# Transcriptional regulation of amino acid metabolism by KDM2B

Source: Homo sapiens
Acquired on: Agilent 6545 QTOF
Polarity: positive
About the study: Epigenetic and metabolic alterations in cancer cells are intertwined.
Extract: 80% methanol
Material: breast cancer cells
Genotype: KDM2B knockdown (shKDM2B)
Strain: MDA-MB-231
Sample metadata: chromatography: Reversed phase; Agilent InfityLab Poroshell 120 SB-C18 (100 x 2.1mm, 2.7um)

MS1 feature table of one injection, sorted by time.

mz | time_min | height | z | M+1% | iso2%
104.1071 | 0.16 | 2.0e5 | - | - | -
104.0707 | 0.27 | 2.0e5 | - | - | -
104.1072 | 0.49 | 2.1e5 | - | - | -
158.1535 | 0.56 | 1.4e5 | - | - | -
173.0283 | 0.58 | 7.4e5 | - | - | -
136.0614 | 0.58 | 1.8e5 | - | - | -
90.0916 | 0.59 | 1.5e5 | - | - | -
104.1070 | 0.61 | 2.6e5 | - | - | -
90.0553 | 0.66 | 1.7e5 | - | - | -
136.0212 | 0.68 | 1.8e5 | - | - | -
104.1070 | 0.80 | 2.7e5 | - | - | -
90.0916 | 0.83 | 1.5e5 | - | - | -
179.0630 | 0.97 | 5.4e5 | - | - | -
302.1388 | 0.98 | 2.4e5 | - | - | -
136.0212 | 0.98 | 2.3e5 | - | - | -
111.0232 | 0.98 | 1.8e5 | - | - | -
307.6520 | 0.99 | 1.3e6 | - | - | -
102.6170 | 0.99 | 7.7e5 | - | - | -
183.1409 | 0.99 | 6.7e5 | - | - | -
245.0814 | 0.99 | 4.0e5 | - | - | -
246.0890 | 0.99 | 3.5e5 | - | - | -
104.0707 | 0.99 | 1.9e5 | - | - | -
291.6395 | 1.00 | 9.9e5 | 2 | 32 | -
200.7655 | 1.00 | 5.7e5 | - | - | -
230.1167 | 1.00 | 4.9e5 | - | - | -
287.1746 | 1.00 | 4.0e5 | - | - | -
343.1438 | 1.00 | 3.8e5 | 2 | 28 | -
271.1974 | 1.02 | 8.0e5 | 1 | 13 | 14
94.1038 | 1.02 | 3.9e5 | - | - | -
85.5907 | 1.02 | 3.0e5 | - | - | -
216.1373 | 1.02 | 2.5e5 | - | - | -
232.1801 | 1.02 | 2.1e5 | - | - | -
328.1196 | 1.03 | 7.2e5 | 1 | 30 | 30
344.0969 | 1.03 | 4.3e5 | - | - | -
125.9861 | 1.04 | 9.2e5 | - | - | -
214.9881 | 1.04 | 7.0e5 | - | - | -
325.6268 | 1.04 | 5.9e5 | 2 | 39 | -
132.0766 | 1.04 | 5.7e5 | - | - | -
262.9919 | 1.04 | 5.5e5 | - | - | -
200.9722 | 1.04 | 5.2e5 | - | - | -
362.9560 | 1.04 | 4.6e5 | - | - | -
330.9295 | 1.04 | 4.6e5 | - | - | -
286.9579 | 1.04 | 4.5e5 | - | - | -
344.9461 | 1.04 | 4.2e5 | - | - | -
263.9407 | 1.04 | 4.0e5 | - | - | -
348.9405 | 1.04 | 3.7e5 | - | - | -
442.8778 | 1.04 | 2.9e5 | - | - | -
277.9560 | 1.04 | 2.9e5 | - | - | -
300.9737 | 1.04 | 2.7e5 | - | - | -
360.9234 | 1.04 | 2.7e5 | - | - | -
109.0346 | 1.04 | 2.6e5 | - | - | -
400.9385 | 1.04 | 2.4e5 | - | - | -
236.9580 | 1.04 | 2.4e5 | - | - | -
217.9506 | 1.04 | 2.4e5 | - | - | -
183.6426 | 1.04 | 2.4e5 | 3 | 54 | -
254.0831 | 1.04 | 2.2e5 | - | - | -
109.5969 | 1.04 | 2.1e5 | - | - | -
385.1776 | 1.04 | 2.0e5 | - | - | -
287.9583 | 1.04 | 2.0e5 | - | - | -
314.9525 | 1.04 | 1.9e5 | - | - | -
198.9394 | 1.04 | 1.9e5 | - | - | -
376.1915 | 1.04 | 1.8e5 | - | - | -
201.9730 | 1.04 | 1.6e5 | - | - | -
272.6261 | 1.04 | 1.4e5 | - | - | -
181.0012 | 1.05 | 1.2e6 | - | - | -
88.9906 | 1.05 | 1.0e6 | - | - | -
172.9785 | 1.05 | 1.0e6 | - | - | -
143.9967 | 1.05 | 9.3e5 | - | - | -
110.0087 | 1.05 | 8.3e5 | - | - | -
114.9876 | 1.05 | 8.1e5 | - | - | -
146.0296 | 1.05 | 7.3e5 | - | - | -
140.9520 | 1.05 | 7.0e5 | - | - | -
174.9750 | 1.05 | 6.8e5 | - | - | -
161.0290 | 1.05 | 6.5e5 | - | - | -
158.0123 | 1.05 | 5.3e5 | - | - | -
160.0450 | 1.05 | 5.1e5 | - | - | -
195.0169 | 1.05 | 4.6e5 | - | - | -
176.9739 | 1.05 | 4.1e5 | - | - | -
144.9475 | 1.05 | 3.5e5 | - | - | -
180.0399 | 1.05 | 3.2e5 | - | - | -
171.9914 | 1.05 | 2.7e5 | - | - | -
93.0219 | 1.05 | 2.5e5 | - | - | -
136.6017 | 1.05 | 2.1e5 | - | - | -
215.9889 | 1.05 | 2.1e5 | - | - | -
332.9627 | 1.05 | 2.1e5 | - | - | -
258.9271 | 1.05 | 2.0e5 | - | - | -
311.1412 | 1.05 | 1.8e5 | - | - | -
202.9702 | 1.05 | 1.7e5 | - | - | -
92.0251 | 1.05 | 1.6e5 | - | - | -
264.1669 | 1.05 | 1.6e5 | - | - | -
268.9599 | 1.06 | 1.2e6 | - | - | -
84.0812 | 1.06 | 9.0e5 | - | - | -
266.9270 | 1.06 | 8.8e5 | - | - | -
282.9750 | 1.06 | 7.8e5 | - | - | -
284.9371 | 1.06 | 6.1e5 | - | - | -
104.1071 | 1.06 | 3.5e5 | - | - | -
305.1473 | 1.06 | 3.1e5 | - | - | -
334.9137 | 1.07 | 1.2e6 | - | - | -
522.8987 | 1.07 | 1.1e6 | - | - | -
168.1468 | 1.07 | 1.1e6 | - | - | -
454.9118 | 1.07 | 1.1e6 | - | - | -
402.9011 | 1.07 | 1.1e6 | - | - | -
170.9574 | 1.07 | 9.2e5 | - | - | -
742.8366 | 1.07 | 4.9e5 | - | - | -
225.2040 | 1.07 | 2.9e5 | - | - | -
156.9774 | 1.07 | 2.2e5 | - | - | -
205.9568 | 1.08 | 1.0e6 | - | - | -
590.8857 | 1.08 | 9.1e5 | - | - | -
726.8586 | 1.08 | 6.7e5 | - | - | -
590.3854 | 1.08 | 6.6e5 | - | - | -
794.8479 | 1.08 | 5.5e5 | - | - | -
184.9728 | 1.08 | 5.0e5 | - | - | -
304.8945 | 1.08 | 4.6e5 | - | - | -
810.8241 | 1.08 | 3.5e5 | - | - | -
372.8819 | 1.08 | 2.6e5 | - | - | -
657.8712 | 1.09 | 1.2e6 | 1 | 68 | -
696.8435 | 1.09 | 1.1e6 | - | - | -
540.8822 | 1.09 | 7.4e5 | - | - | -
406.9486 | 1.09 | 7.1e5 | - | - | -
832.8206 | 1.09 | 6.7e5 | - | - | -
258.8986 | 1.09 | 6.4e5 | - | - | -
563.8783 | 1.09 | 6.2e5 | - | - | -
191.0760 | 1.09 | 5.5e5 | - | - | -
500.9048 | 1.09 | 3.8e5 | - | - | -
610.8798 | 1.09 | 3.8e5 | - | - | -
327.0509 | 1.09 | 3.3e5 | - | - | -
772.8534 | 1.09 | 3.0e5 | - | - | -
263.1458 | 1.11 | 8.3e5 | - | - | -
115.0366 | 1.11 | 5.1e5 | - | - | -
441.2972 | 1.11 | 4.3e5 | - | - | -
435.3987 | 1.11 | 4.3e5 | - | - | -
259.0635 | 1.11 | 3.3e5 | - | - | -
508.8574 | 1.11 | 2.9e5 | - | - | -
186.9118 | 1.12 | 1.3e6 | - | - | -
193.1310 | 1.12 | 1.2e6 | - | - | -
582.2723 | 1.12 | 1.1e6 | - | - | -
111.0894 | 1.12 | 3.3e5 | - | - | -
293.1503 | 1.12 | 2.8e5 | - | - | -
82.0268 | 1.12 | 2.7e5 | - | - | -
236.0711 | 1.12 | 2.1e5 | - | - | -
286.9067 | 1.13 | 1.2e6 | - | - | -
402.8242 | 1.13 | 1.1e6 | - | - | -
246.8671 | 1.13 | 6.0e5 | - | - | -
304.8254 | 1.13 | 4.2e5 | - | - | -
570.6392 | 1.16 | 5.3e5 | - | - | -
572.6356 | 1.17 | 1.3e6 | - | - | -
504.6283 | 1.17 | 1.3e6 | - | - | -
574.6325 | 1.17 | 1.3e6 | - | - | -
472.6941 | 1.17 | 1.3e6 | - | - | -
614.6005 | 1.17 | 1.3e6 | - | - | -
298.8175 | 1.17 | 1.3e6 | - | - | -
336.8330 | 1.17 | 1.3e6 | - | - | -
626.6258 | 1.17 | 1.2e6 | - | - | -
486.6570 | 1.17 | 1.2e6 | - | - | -
512.6815 | 1.17 | 1.2e6 | - | - | -
524.7061 | 1.17 | 1.1e6 | - | - | -
466.7492 | 1.17 | 1.1e6 | - | - | -
464.7520 | 1.17 | 1.1e6 | - | - | -
554.6451 | 1.17 | 1.1e6 | - | - | -
632.5938 | 1.17 | 1.1e6 | - | - | -
356.7761 | 1.17 | 1.1e6 | - | - | -
354.7792 | 1.17 | 1.1e6 | - | - | -
344.8653 | 1.17 | 9.9e5 | - | - | -
414.7347 | 1.17 | 9.8e5 | - | - | -
676.5523 | 1.17 | 9.2e5 | - | - | -
114.8926 | 1.17 | 9.1e5 | - | - | -
732.5124 | 1.17 | 8.9e5 | - | - | -
618.5951 | 1.17 | 8.6e5 | - | - | -
734.5106 | 1.17 | 8.3e5 | - | - | -
530.6526 | 1.17 | 8.0e5 | - | - | -
582.6658 | 1.17 | 7.9e5 | - | - | -
474.6911 | 1.17 | 7.6e5 | - | - | -
522.7112 | 1.17 | 7.6e5 | - | - | -
412.7382 | 1.17 | 7.6e5 | - | - | -
690.5535 | 1.17 | 7.3e5 | - | - | -
622.5444 | 1.17 | 7.3e5 | - | - | -
672.5607 | 1.17 | 7.2e5 | - | - | -
688.5559 | 1.17 | 7.1e5 | - | - | -
576.6298 | 1.17 | 7.0e5 | - | - | -
590.6078 | 1.17 | 6.9e5 | - | - | -
684.5838 | 1.17 | 6.9e5 | - | - | -
730.5171 | 1.17 | 6.7e5 | - | - | -
470.6955 | 1.17 | 6.6e5 | - | - | -
532.6494 | 1.17 | 6.6e5 | - | - | -
588.6100 | 1.17 | 6.5e5 | - | - | -
788.4738 | 1.17 | 6.4e5 | - | - | -
288.7677 | 1.17 | 6.3e5 | - | - | -
692.5514 | 1.17 | 6.1e5 | - | - | -
620.5456 | 1.17 | 5.9e5 | - | - | -
640.6251 | 1.17 | 5.6e5 | - | - | -
736.5085 | 1.17 | 5.5e5 | - | - | -
642.6247 | 1.17 | 5.1e5 | - | - | -
706.5252 | 1.17 | 5.1e5 | - | - | -
416.7315 | 1.17 | 5.0e5 | - | - | -
662.5290 | 1.17 | 5.0e5 | - | - | -
744.5403 | 1.17 | 4.9e5 | - | - | -
648.5666 | 1.17 | 4.5e5 | - | - | -
686.5819 | 1.17 | 4.5e5 | - | - | -
698.5853 | 1.17 | 4.5e5 | - | - | -
404.6846 | 1.17 | 4.4e5 | - | - | -
708.5202 | 1.17 | 4.1e5 | - | - | -
802.4993 | 1.17 | 4.0e5 | - | - | -
100.9171 | 1.17 | 3.9e5 | - | - | -
748.5111 | 1.17 | 3.9e5 | - | - | -
680.5006 | 1.17 | 3.9e5 | - | - | -
528.6553 | 1.17 | 3.8e5 | - | - | -
627.5671 | 1.17 | 3.7e5 | - | - | -
646.5717 | 1.17 | 3.7e5 | - | - | -
848.4327 | 1.17 | 3.6e5 | - | - | -
700.5812 | 1.17 | 3.5e5 | - | - | -
592.6043 | 1.17 | 3.4e5 | - | - | -
866.4212 | 1.17 | 3.3e5 | - | - | -
638.6269 | 1.17 | 3.2e5 | - | - | -
670.5644 | 1.17 | 3.1e5 | - | - | -
854.4683 | 1.17 | 3.0e5 | - | - | -
818.4697 | 1.17 | 3.0e5 | - | - | -
746.5122 | 1.17 | 2.8e5 | - | - | -
462.6436 | 1.17 | 2.8e5 | - | - | -
346.7270 | 1.17 | 2.7e5 | - | - | -
858.4183 | 1.17 | 2.7e5 | - | - | -
704.5271 | 1.17 | 2.7e5 | - | - | -
596.6629 | 1.17 | 2.2e5 | - | - | -
172.8511 | 1.17 | 2.0e5 | - | - | -
780.4456 | 1.18 | 1.2e6 | - | - | -
604.5709 | 1.18 | 1.2e6 | - | - | -
784.4364 | 1.18 | 1.2e6 | - | - | -
156.8771 | 1.18 | 1.1e6 | - | - | -
494.6453 | 1.18 | 1.0e6 | - | - | -
564.5843 | 1.18 | 9.8e5 | - | - | -
630.5947 | 1.18 | 8.5e5 | - | - | -
562.5872 | 1.18 | 8.2e5 | - | - | -
666.5242 | 1.18 | 8.1e5 | - | - | -
157.1696 | 1.18 | 8.0e5 | - | - | -
287.9921 | 1.18 | 7.6e5 | - | - | -
552.6033 | 1.18 | 7.4e5 | - | - | -
401.9120 | 1.18 | 6.7e5 | - | - | -
403.9096 | 1.18 | 6.4e5 | - | - | -
424.8711 | 1.18 | 6.2e5 | - | - | -
544.6150 | 1.18 | 5.9e5 | - | - | -
150.0133 | 1.18 | 5.7e5 | - | - | -
271.0394 | 1.18 | 5.5e5 | - | - | -
197.1005 | 1.18 | 4.9e5 | - | - | -
864.4237 | 1.18 | 4.0e5 | - | - | -
124.0367 | 1.18 | 3.9e5 | - | - | -
519.8271 | 1.18 | 3.4e5 | - | - | -
161.1282 | 1.18 | 2.5e5 | - | - | -
308.9536 | 1.20 | 1.2e6 | - | - | -
494.8411 | 1.20 | 1.1e6 | - | - | -
250.9950 | 1.20 | 1.1e6 | - | - | -
364.9151 | 1.20 | 1.0e6 | - | - | -
366.9120 | 1.20 | 9.7e5 | - | - | -
338.0494 | 1.20 | 8.4e5 | - | - | -
316.9858 | 1.20 | 7.9e5 | - | - | -
492.8449 | 1.20 | 7.6e5 | - | - | -
778.4481 | 1.20 | 6.5e5 | - | - | -
844.4430 | 1.20 | 6.2e5 | - | - | -
381.9272 | 1.20 | 6.1e5 | - | - | -
447.8361 | 1.20 | 6.1e5 | - | - | -
842.4439 | 1.20 | 5.6e5 | - | - | -
846.4365 | 1.20 | 4.6e5 | - | - | -
347.9950 | 1.20 | 4.4e5 | - | - | -
552.8001 | 1.20 | 4.2e5 | - | - | -
337.9043 | 1.20 | 4.1e5 | - | - | -
155.0423 | 1.20 | 4.1e5 | - | - | -
578.6748 | 1.20 | 3.6e5 | - | - | -
330.9950 | 1.20 | 2.1e5 | - | - | -
296.0648 | 1.21 | 1.3e6 | - | - | -
329.9223 | 1.21 | 1.2e6 | - | - | -
151.0473 | 1.21 | 1.1e6 | - | - | -
304.0313 | 1.21 | 1.0e6 | - | - | -
368.9566 | 1.21 | 9.7e5 | - | - | -
331.9192 | 1.21 | 8.7e5 | - | - | -
449.8809 | 1.21 | 6.8e5 | - | - | -
225.0340 | 1.21 | 5.8e5 | - | - | -
389.8782 | 1.21 | 5.7e5 | - | - | -
436.8836 | 1.21 | 5.0e5 | - | - | -
229.9793 | 1.21 | 4.9e5 | - | - | -
383.9710 | 1.21 | 4.7e5 | - | - | -
451.8783 | 1.21 | 4.6e5 | - | - | -
556.8412 | 1.21 | 4.5e5 | - | - | -
445.8400 | 1.21 | 4.4e5 | - | - | -
108.0114 | 1.21 | 4.4e5 | - | - | -
393.9203 | 1.21 | 4.3e5 | - | - | -
350.2272 | 1.21 | 3.8e5 | - | - | -
334.9423 | 1.21 | 3.6e5 | - | - | -
246.1804 | 1.21 | 3.6e5 | - | - | -
509.8373 | 1.21 | 3.6e5 | - | - | -
281.9430 | 1.21 | 2.9e5 | - | - | -
394.8990 | 1.21 | 2.5e5 | - | - | -
441.9301 | 1.21 | 2.4e5 | - | - | -
370.9540 | 1.21 | 1.8e5 | - | - | -
453.9235 | 1.22 | 1.4e6 | - | - | -
140.0371 | 1.22 | 1.3e6 | - | - | -
283.9877 | 1.22 | 1.2e6 | - | - | -
284.8878 | 1.22 | 1.1e6 | - | - | -
322.8618 | 1.22 | 1.1e6 | - | - | -
251.9794 | 1.22 | 9.9e5 | - | - | -
207.9977 | 1.22 | 9.6e5 | - | - | -
438.9284 | 1.22 | 7.5e5 | - | - | -
327.9561 | 1.22 | 7.4e5 | - | - | -
408.9746 | 1.22 | 6.8e5 | - | - | -
361.0582 | 1.22 | 6.1e5 | - | - | -
511.8822 | 1.22 | 5.9e5 | - | - | -
430.9575 | 1.22 | 5.3e5 | - | - | -
341.9461 | 1.22 | 5.1e5 | - | - | -
440.9239 | 1.22 | 4.9e5 | - | - | -
502.9990 | 1.22 | 4.8e5 | - | - | -
336.8387 | 1.22 | 4.6e5 | - | - | -
349.1205 | 1.22 | 4.5e5 | - | - | -
498.8827 | 1.22 | 4.5e5 | - | - | -
399.1441 | 1.22 | 4.0e5 | - | - | -
400.0497 | 1.22 | 4.0e5 | - | - | -
386.9924 | 1.22 | 3.8e5 | - | - | -
322.1096 | 1.22 | 3.7e5 | - | - | -
252.1068 | 1.22 | 3.7e5 | - | - | -
360.0743 | 1.22 | 3.6e5 | - | - | -
276.9847 | 1.22 | 3.3e5 | - | - | -
407.8964 | 1.22 | 3.0e5 | - | - | -
499.0325 | 1.22 | 2.5e5 | - | - | -
355.9457 | 1.22 | 2.0e5 | - | - | -
297.9668 | 1.22 | 2.0e5 | - | - | -
378.0683 | 1.22 | 1.9e5 | - | - | -
372.0869 | 1.23 | 1.2e6 | - | - | -
278.8798 | 1.23 | 1.0e6 | - | - | -
87.0444 | 1.23 | 9.2e5 | - | - | -
86.0604 | 1.23 | 8.9e5 | - | - | -
442.9695 | 1.23 | 7.8e5 | - | - | -
387.9767 | 1.23 | 6.8e5 | - | - | -
350.1042 | 1.23 | 6.8e5 | - | - | -
404.8469 | 1.23 | 6.0e5 | - | - | -
112.9997 | 1.23 | 5.9e5 | - | - | -
97.0286 | 1.23 | 5.7e5 | - | - | -
551.8985 | 1.23 | 5.5e5 | - | - | -
301.0284 | 1.23 | 5.5e5 | - | - | -
573.8824 | 1.23 | 5.2e5 | - | - | -
349.9378 | 1.23 | 4.2e5 | - | - | -
316.1106 | 1.23 | 3.8e5 | - | - | -
117.1022 | 1.23 | 3.6e5 | - | - | -
500.9287 | 1.23 | 3.4e5 | - | - | -
498.7822 | 1.23 | 3.4e5 | - | - | -
445.9723 | 1.23 | 3.4e5 | - | - | -
279.0467 | 1.23 | 3.1e5 | - | - | -
94.0653 | 1.23 | 3.0e5 | - | - | -
183.0857 | 1.23 | 2.5e5 | - | - | -
600.9743 | 1.23 | 2.4e5 | - | - | -
492.0458 | 1.23 | 1.7e5 | - | - | -
394.7970 | 1.23 | 1.7e5 | - | - | -
460.9099 | 1.23 | 1.6e5 | - | - | -
620.8864 | 1.23 | 1.5e5 | - | - | -
85.0287 | 1.24 | 1.2e6 | - | - | -
360.8827 | 1.24 | 8.3e5 | - | - | -
144.1016 | 1.24 | 6.3e5 | - | - | -
420.9874 | 1.24 | 5.4e5 | - | - | -
502.8243 | 1.24 | 5.1e5 | - | - | -
415.4249 | 1.24 | 4.9e5 | - | - | -
179.0631 | 1.24 | 4.6e5 | - | - | -
480.8423 | 1.24 | 4.6e5 | - | - | -
166.0528 | 1.24 | 4.1e5 | - | - | -
353.0922 | 1.24 | 3.5e5 | - | - | -
426.0071 | 1.24 | 3.3e5 | - | - | -
589.0445 | 1.24 | 3.2e5 | - | - | -
404.0247 | 1.24 | 2.9e5 | - | - | -
500.7796 | 1.24 | 2.8e5 | - | - | -
191.1456 | 1.24 | 2.5e5 | - | - | -
332.7973 | 1.24 | 2.2e5 | - | - | -
520.7640 | 1.24 | 2.1e5 | - | - | -
631.8395 | 1.24 | 1.6e5 | - | - | -
622.7829 | 1.24 | 1.5e5 | - | - | -
173.1643 | 1.25 | 6.8e5 | - | - | -
489.1128 | 1.25 | 6.2e5 | - | - | -
181.0325 | 1.25 | 4.8e5 | - | - | -
241.9699 | 1.25 | 4.5e5 | - | - | -
440.8232 | 1.25 | 3.7e5 | - | - | -
511.0954 | 1.25 | 3.4e5 | - | - | -
462.8049 | 1.25 | 2.9e5 | - | - | -
168.0321 | 1.25 | 2.8e5 | - | - | -
600.7999 | 1.25 | 2.0e5 | - | - | -
412.0352 | 1.25 | 1.9e5 | - | - | -
284.0783 | 1.26 | 3.8e5 | - | - | -
389.1790 | 1.26 | 3.0e5 | - | - | -
292.1018 | 1.26 | 2.6e5 | - | - | -
212.9529 | 1.26 | 1.9e5 | - | - | -
244.8959 | 1.26 | 1.7e5 | - | - | -
913.9498 | 1.26 | 1.7e5 | - | - | -
315.1418 | 1.27 | 6.7e5 | - | - | -
354.0767 | 1.27 | 6.5e5 | - | - | -
793.9929 | 1.27 | 5.7e5 | 1 | 26 | -
750.0262 | 1.27 | 3.7e5 | - | - | -
212.0169 | 1.27 | 2.8e5 | - | - | -
789.9500 | 1.27 | 2.7e5 | - | - | -
728.0445 | 1.27 | 2.7e5 | - | - | -
173.0417 | 1.27 | 2.6e5 | - | - | -
611.0248 | 1.27 | 2.2e5 | - | - | -
891.9675 | 1.27 | 2.1e5 | - | - | -
646.0425 | 1.27 | 1.5e5 | - | - | -
772.0109 | 1.28 | 7.6e5 | - | - | -
235.0918 | 1.28 | 6.3e5 | - | - | -
176.0400 | 1.28 | 5.9e5 | - | - | -
731.9916 | 1.28 | 5.7e5 | 1 | 20 | 36
448.9727 | 1.28 | 4.2e5 | - | - | -
